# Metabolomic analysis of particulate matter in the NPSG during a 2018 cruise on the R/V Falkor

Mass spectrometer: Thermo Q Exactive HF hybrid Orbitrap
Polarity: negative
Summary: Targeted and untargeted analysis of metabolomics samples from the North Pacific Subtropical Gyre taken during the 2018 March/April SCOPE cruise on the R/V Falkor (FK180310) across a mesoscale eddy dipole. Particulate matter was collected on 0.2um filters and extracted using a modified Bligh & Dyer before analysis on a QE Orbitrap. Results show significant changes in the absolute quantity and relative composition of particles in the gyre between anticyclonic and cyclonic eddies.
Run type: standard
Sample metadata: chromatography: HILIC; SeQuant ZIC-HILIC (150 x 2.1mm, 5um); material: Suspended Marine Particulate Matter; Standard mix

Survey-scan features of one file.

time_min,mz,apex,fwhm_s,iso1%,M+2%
2.69,277.060,1.5e5,27,-,-
2.71,61.001,6.1e5,10,-,-
2.71,100.039,1.4e5,40,-,-
2.71,141.001,1.1e5,19,-,-
2.72,90.009,1.5e5,12,-,-
2.72,123.901,1.2e5,8,-,-
2.72,157.086,1.0e5,21,-,-
2.72,134.981,8.3e4,10,-,-
2.74,227.313,2.1e5,21,-,-
2.74,60.974,1.8e5,16,-,-
2.74,242.086,1.5e5,20,-,-
2.74,243.087,1.2e5,24,-,-
2.74,263.114,1.2e5,13,-,-
2.74,239.140,1.1e5,11,-,-
2.75,61.017,6.1e5,9,-,-
2.75,60.967,5.2e5,10,-,-
2.75,60.979,1.3e5,7,-,-
2.75,257.140,1.3e5,6,-,-
2.77,61.010,2.0e5,21,-,-
2.77,146.072,1.5e5,9,-,-
2.77,144.056,1.4e5,10,-,-
2.77,146.035,1.4e5,8,-,-
2.79,60.957,3.4e5,37,-,-
2.79,151.023,3.0e5,21,-,-
2.79,61.036,2.4e5,95,-,-
2.80,92.024,5.9e5,6,-,-
2.80,123.055,5.1e5,8,-,-
2.80,150.030,4.1e5,24,-,-
2.80,138.066,4.0e5,3,-,-
2.80,111.055,3.9e5,23,-,-
2.80,175.062,2.8e5,7,-,-
2.80,186.078,2.8e5,10,-,-
2.80,121.028,2.7e5,20,-,-
2.80,220.179,2.6e5,28,-,-
2.80,147.067,2.3e5,10,-,-
2.80,96.008,1.9e5,39,-,-
2.80,214.080,1.8e5,40,-,-
2.80,72.992,1.3e5,6,-,-
2.80,127.050,1.3e5,5,-,-
2.80,287.114,9.2e4,5,-,-
